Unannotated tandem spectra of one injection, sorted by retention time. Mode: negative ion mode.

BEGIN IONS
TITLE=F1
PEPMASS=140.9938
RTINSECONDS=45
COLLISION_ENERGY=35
78.9588 100
96.9693 19
122.9657 7
END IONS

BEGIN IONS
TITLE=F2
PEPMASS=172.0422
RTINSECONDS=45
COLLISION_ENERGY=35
128.0350 100
92.7795 36
61.6609 30
164.2927 29
165.8008 29
107.4061 29
64.7805 29
164.5891 28
141.6401 26
106.7560 25
62.8916 25
60.1583 25
121.2355 23
END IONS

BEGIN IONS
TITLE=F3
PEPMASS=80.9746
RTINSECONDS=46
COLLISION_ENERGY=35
78.9587 100
80.9744 62
62.9638 37
END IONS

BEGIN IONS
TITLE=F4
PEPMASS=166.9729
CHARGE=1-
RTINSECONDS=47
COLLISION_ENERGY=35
78.9587 100
88.0401 61
122.9657 55
61.9881 31
166.9727 29
89.0435 9
130.0618 4
131.0461 3
114.0195 2
152.1473 2
END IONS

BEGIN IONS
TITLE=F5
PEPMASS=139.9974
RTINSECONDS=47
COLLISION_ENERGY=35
78.9588 100
96.9693 5
END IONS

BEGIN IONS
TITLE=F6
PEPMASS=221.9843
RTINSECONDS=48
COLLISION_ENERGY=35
124.0071 100
79.9570 23
78.9587 3
END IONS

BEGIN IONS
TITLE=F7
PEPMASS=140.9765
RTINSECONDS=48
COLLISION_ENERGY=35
78.9587 100
96.9693 21
122.9656 8
140.9762 2
END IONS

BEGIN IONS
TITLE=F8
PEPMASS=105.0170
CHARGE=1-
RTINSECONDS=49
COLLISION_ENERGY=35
105.0190 100
75.0084 71
59.0136 27
72.9930 14
END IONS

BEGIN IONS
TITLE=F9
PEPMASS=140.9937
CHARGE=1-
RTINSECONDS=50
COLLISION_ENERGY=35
78.9587 100
96.9693 23
122.9656 7
END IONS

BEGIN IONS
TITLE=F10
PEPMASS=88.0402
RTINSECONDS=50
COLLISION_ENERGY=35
88.0401 100
50.3270 18
END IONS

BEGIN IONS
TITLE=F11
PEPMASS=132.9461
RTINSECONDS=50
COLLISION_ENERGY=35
78.9588 100
96.9693 89
88.0401 3
END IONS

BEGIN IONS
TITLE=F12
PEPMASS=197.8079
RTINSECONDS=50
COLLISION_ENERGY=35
162.8388 100
197.8077 39
160.8418 38
78.9587 3
END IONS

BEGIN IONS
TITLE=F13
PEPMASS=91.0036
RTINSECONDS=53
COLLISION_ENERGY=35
76.9139 100
65.8147 99
74.3574 98
62.7929 92
64.4233 82
54.5378 76
52.0201 76
END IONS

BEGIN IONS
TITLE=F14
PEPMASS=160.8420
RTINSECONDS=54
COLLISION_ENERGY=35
116.9282 100
61.9880 93
160.8418 80
78.9588 44
115.0206 20
142.9247 11
113.0412 10
99.9252 8
96.9695 8
78.9186 8
142.9303 5
103.0977 5
62.9638 5
85.0291 4
59.0135 4
153.9848 4
END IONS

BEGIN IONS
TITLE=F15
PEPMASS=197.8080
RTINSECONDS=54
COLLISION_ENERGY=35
162.8388 100
197.8077 40
160.8418 37
78.9588 26
96.9693 4
98.9735 3
167.0112 2
80.9630 2
END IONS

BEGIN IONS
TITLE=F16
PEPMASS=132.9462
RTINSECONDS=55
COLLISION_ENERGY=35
78.9588 100
96.9693 93
END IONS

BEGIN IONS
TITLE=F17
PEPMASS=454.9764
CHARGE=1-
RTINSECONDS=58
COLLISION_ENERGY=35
96.9693 100
259.0222 77
78.9587 22
138.9799 4
356.9989 4
168.9903 3
199.0011 3
END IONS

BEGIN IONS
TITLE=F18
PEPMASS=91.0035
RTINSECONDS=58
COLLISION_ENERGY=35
74.1246 100
74.6228 100
70.6749 98
67.0027 96
59.0771 94
51.5128 90
70.6780 89
72.5920 88
END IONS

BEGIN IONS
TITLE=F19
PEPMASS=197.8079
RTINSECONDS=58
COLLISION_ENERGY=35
162.8388 100
160.8418 38
197.8077 35
78.9587 32
96.9693 3
98.9736 3
98.9556 3
167.0115 2
END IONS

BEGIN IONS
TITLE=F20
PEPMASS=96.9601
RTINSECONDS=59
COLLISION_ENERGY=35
78.9588 100
96.9598 4
END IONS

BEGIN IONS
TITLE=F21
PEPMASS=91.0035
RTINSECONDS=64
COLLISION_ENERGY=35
63.2167 100
52.8720 99
70.0204 96
79.8520 94
END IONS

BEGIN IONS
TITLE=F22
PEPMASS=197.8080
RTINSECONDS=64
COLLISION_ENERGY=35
162.8388 100
160.8418 38
197.8077 34
78.9587 24
END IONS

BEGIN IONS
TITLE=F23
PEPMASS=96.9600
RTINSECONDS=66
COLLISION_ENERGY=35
78.9588 100
96.9598 4
END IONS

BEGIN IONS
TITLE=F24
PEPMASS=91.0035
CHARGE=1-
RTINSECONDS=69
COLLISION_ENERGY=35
70.7568 100
57.6543 94
72.6814 93
56.8106 93
73.6878 89
75.7472 89
74.1558 87
51.1718 85
END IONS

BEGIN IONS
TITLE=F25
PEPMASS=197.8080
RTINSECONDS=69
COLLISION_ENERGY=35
162.8388 100
160.8417 41
197.8077 39
78.9587 21
167.0109 2
END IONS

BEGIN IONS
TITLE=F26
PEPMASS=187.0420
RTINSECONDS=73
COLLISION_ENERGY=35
96.9693 100
78.9587 82
115.0205 47
187.0416 32
71.0135 2
END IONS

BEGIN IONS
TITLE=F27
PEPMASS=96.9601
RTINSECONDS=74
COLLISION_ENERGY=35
78.9588 100
96.9598 7
79.9570 3
END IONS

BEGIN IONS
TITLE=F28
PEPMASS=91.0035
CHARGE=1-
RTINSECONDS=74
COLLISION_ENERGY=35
63.3899 100
56.5524 100
61.6249 97
80.3326 96
68.2028 91
54.7534 87
74.4651 86
81.2805 86
71.9664 82
END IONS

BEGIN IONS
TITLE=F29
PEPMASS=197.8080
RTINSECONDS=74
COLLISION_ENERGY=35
162.8388 100
160.8417 38
197.8077 35
78.9587 18
END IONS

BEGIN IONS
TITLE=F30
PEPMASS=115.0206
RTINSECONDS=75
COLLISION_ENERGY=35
115.0204 100
97.9311 61
71.0136 38
78.9588 36
96.9688 14
END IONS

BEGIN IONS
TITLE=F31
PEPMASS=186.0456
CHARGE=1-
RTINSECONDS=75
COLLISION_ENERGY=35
114.0241 100
186.0453 62
96.9693 42
78.9588 33
115.0204 11
71.0136 7
END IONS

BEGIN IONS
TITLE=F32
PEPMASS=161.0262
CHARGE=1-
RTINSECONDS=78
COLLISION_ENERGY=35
115.0205 100
116.9282 2
END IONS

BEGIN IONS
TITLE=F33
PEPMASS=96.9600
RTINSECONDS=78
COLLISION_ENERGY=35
78.9588 100
96.9598 10
79.9570 4
END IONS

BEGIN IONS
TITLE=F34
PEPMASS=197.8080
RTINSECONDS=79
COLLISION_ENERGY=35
162.8388 100
160.8418 39
197.8077 37
78.9587 10
END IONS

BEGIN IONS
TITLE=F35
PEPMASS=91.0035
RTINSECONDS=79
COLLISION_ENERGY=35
58.9970 100
85.9541 100
END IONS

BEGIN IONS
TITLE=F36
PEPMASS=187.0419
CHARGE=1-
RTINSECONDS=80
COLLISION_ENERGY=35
96.9693 100
78.9588 81
115.0205 58
187.0416 35
71.0136 3
END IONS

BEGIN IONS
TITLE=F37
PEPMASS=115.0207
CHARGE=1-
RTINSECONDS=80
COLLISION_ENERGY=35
115.0204 100
97.9311 41
78.9588 34
71.0136 12
END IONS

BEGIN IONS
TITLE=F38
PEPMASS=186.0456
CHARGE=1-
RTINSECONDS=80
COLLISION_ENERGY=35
114.0241 100
186.0453 51
96.9693 48
78.9588 47
115.0204 9
71.0135 6
END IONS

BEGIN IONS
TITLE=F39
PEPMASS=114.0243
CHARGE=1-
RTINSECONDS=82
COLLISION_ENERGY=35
68.9953 100
50.4375 74
70.0374 74
98.3441 74
75.6836 69
END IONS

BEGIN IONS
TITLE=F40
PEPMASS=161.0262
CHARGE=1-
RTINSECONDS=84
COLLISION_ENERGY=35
115.0205 100
116.9282 12
99.9254 2
78.9587 2
113.0411 2
END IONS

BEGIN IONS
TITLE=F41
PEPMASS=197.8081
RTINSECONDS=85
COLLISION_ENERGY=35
162.8388 100
160.8418 39
197.8077 36
78.9587 14
END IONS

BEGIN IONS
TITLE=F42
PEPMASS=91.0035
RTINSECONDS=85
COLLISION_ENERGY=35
56.6743 100
END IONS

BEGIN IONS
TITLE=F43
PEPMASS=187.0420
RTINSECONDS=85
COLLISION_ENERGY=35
96.9693 100
78.9587 84
115.0205 9
187.0415 5
END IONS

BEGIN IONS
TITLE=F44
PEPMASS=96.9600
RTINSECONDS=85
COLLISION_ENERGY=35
78.9588 100
96.9598 7
79.9570 3
END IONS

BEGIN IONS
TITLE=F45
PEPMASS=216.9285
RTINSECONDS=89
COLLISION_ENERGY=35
78.9587 100
96.9693 79
96.9598 22
154.8978 8
80.9744 7
170.8930 6
127.8700 4
198.9177 2
END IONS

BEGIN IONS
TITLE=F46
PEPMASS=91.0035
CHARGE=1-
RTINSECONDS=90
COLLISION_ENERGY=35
72.9928 100
73.5946 77
71.6005 76
82.3421 75
54.1148 74
54.0218 70
83.8533 66
END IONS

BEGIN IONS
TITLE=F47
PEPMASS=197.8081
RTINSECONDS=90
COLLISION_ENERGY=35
162.8388 100
197.8077 36
160.8418 36
78.9587 11
END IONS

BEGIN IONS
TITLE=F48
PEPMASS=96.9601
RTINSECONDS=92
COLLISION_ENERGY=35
78.9588 100
96.9598 9
79.9570 4
END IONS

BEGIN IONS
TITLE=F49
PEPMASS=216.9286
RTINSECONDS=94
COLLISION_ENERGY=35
78.9587 100
96.9693 71
96.9598 30
80.9744 22
154.8979 10
127.8700 7
170.8932 6
128.8705 4
129.8669 3
107.9391 3
118.8904 3
88.0929 3
143.0755 2
123.9211 2
193.1117 2
99.1355 2
210.0101 2
END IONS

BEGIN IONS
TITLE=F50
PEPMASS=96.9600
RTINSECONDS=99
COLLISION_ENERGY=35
78.9588 100
96.9598 24
79.9570 11
END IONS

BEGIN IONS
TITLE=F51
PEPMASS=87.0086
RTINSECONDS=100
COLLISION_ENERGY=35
87.0085 100
85.2366 20
80.3784 19
64.8283 18
81.9661 18
61.3389 18
73.8978 17
END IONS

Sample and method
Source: Homo sapiens
MS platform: Thermo Fusion Tribrid Orbitrap
Material: colon biopsy
Clinical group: non-IBD control
Treatment: none (non-IBD control)
Sample: sample source: Biopsy; factor: Control
Study: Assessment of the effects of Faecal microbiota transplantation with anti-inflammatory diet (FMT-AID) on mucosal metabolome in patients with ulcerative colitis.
